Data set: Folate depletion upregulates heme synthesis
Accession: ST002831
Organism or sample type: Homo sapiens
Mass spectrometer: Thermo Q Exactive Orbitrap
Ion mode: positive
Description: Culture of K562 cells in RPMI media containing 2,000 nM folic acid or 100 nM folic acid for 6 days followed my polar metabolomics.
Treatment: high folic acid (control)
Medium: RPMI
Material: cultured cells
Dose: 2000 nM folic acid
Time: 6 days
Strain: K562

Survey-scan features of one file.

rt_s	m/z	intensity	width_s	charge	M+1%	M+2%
99	740.558	2.6e5	11	-	-	-
99	89.954	2.6e5	13	-	-	-
99	82.952	2.6e5	13	-	-	-
99	752.521	2.6e5	11	-	-	-
99	82.842	2.3e5	9	-	-	-
99	87.286	2.0e5	13	-	-	-
101	384.772	1.6e6	13	-	-	-
101	87.511	1.4e6	15	-	-	-
101	84.285	1.3e6	15	-	-	-
101	279.159	1.1e6	13	-	-	-
101	754.536	1.1e6	17	-	-	-
101	81.506	1.0e6	15	-	-	-
101	84.284	9.1e5	15	-	-	-
101	256.850	8.4e5	11	3	79	-
101	87.624	7.9e5	11	-	-	-
101	778.538	7.9e5	15	1	59	-
101	764.558	7.9e5	15	1	69	-
101	82.956	7.8e5	15	-	-	-
101	84.732	7.3e5	17	-	-	-
101	81.504	7.1e5	15	-	-	-
101	798.599	6.9e5	15	-	-	-
101	728.558	6.6e5	15	1	35	-
101	730.573	6.5e5	19	1	55	-
101	78.504	6.2e5	15	-	-	-
101	664.528	6.1e5	15	-	-	-
101	786.676	6.0e5	11	-	-	-
101	690.507	6.0e5	17	1	59	-
101	84.730	5.4e5	17	-	-	-
101	82.954	4.9e5	17	-	-	-
101	86.952	4.6e5	15	-	-	-
101	78.502	4.5e5	13	-	-	-
101	87.735	4.1e5	13	-	-	-
101	87.621	3.7e5	17	-	-	-
101	816.589	3.3e5	13	-	-	-
101	190.145	3.2e5	15	-	-	-
101	98.984	3.1e5	17	-	-	-
101	89.617	3.0e5	13	-	-	-
101	83.067	3.0e5	9	-	-	-
101	81.618	2.8e5	11	-	-	-
101	90.514	2.5e5	11	-	-	-
101	87.174	2.5e5	15	-	-	-
101	87.287	2.4e5	13	-	-	-
101	92.507	2.3e5	11	-	-	-
101	78.614	2.2e5	11	-	-	-
101	82.950	2.1e5	11	-	-	-
101	81.616	2.0e5	11	-	-	-
101	739.510	2.0e5	11	-	-	-
101	88.065	1.6e5	11	-	-	-
103	732.582	1.1e6	11	1	34	-
103	842.662	9.4e5	19	1	59	-
103	811.665	9.0e5	17	1	38	-
103	800.652	7.1e5	17	1	46	-
103	858.597	6.7e5	13	-	-	-
103	839.631	4.6e5	13	-	-	-
103	82.732	4.5e5	9	-	-	-
103	761.646	4.2e5	17	-	-	-
103	79.841	2.6e5	9	-	-	-
103	78.615	2.4e5	13	-	-	-
105	401.342	1.4e6	15	-	-	-
105	675.543	1.1e6	15	-	-	-
105	755.540	5.1e5	17	-	-	-
105	785.651	4.7e5	15	-	-	-
105	692.523	4.6e5	15	-	-	-
105	78.174	4.0e5	15	-	-	-
105	841.650	3.8e5	17	-	-	-
105	650.440	3.3e5	9	-	-	-
105	771.571	3.3e5	15	-	-	-
105	817.594	2.1e5	9	-	-	-
107	813.684	1.3e6	32	1	45	-
107	374.145	1.2e6	6	-	-	-
107	304.176	1.1e6	11	-	-	-
107	550.352	8.6e5	13	-	-	-
107	415.212	4.3e5	13	-	-	-
107	432.251	3.5e5	9	-	-	-
107	524.335	3.3e5	9	-	-	-
107	78.173	2.6e5	13	-	-	-
110	243.183	1.5e6	15	2	38	-
110	449.177	1.3e6	6	-	-	-
110	356.353	1.2e6	22	-	-	-
110	568.340	1.2e6	13	1	29	-
110	235.081	1.1e6	11	-	-	-
110	570.357	8.9e5	13	1	36	-
110	418.135	7.5e5	9	-	-	-
110	316.321	6.9e5	17	-	-	-
110	546.356	5.8e5	13	-	-	-
110	689.559	5.6e5	17	-	-	-
110	488.177	4.2e5	9	-	-	-
110	402.345	3.9e5	11	-	-	-
110	550.388	3.9e5	13	-	-	-
110	676.548	3.2e5	15	-	-	-
110	331.002	2.9e5	9	-	-	-
110	158.154	2.7e5	13	-	-	-
110	249.185	2.2e5	11	-	-	-
110	508.304	2.0e5	9	-	-	-
112	347.097	1.2e6	13	-	-	-
112	461.177	1.2e6	11	-	-	-
112	393.114	1.0e6	9	-	-	-
112	482.325	9.9e5	19	1	26	-
112	376.088	9.5e5	13	-	-	-
112	544.341	9.2e5	15	-	-	-
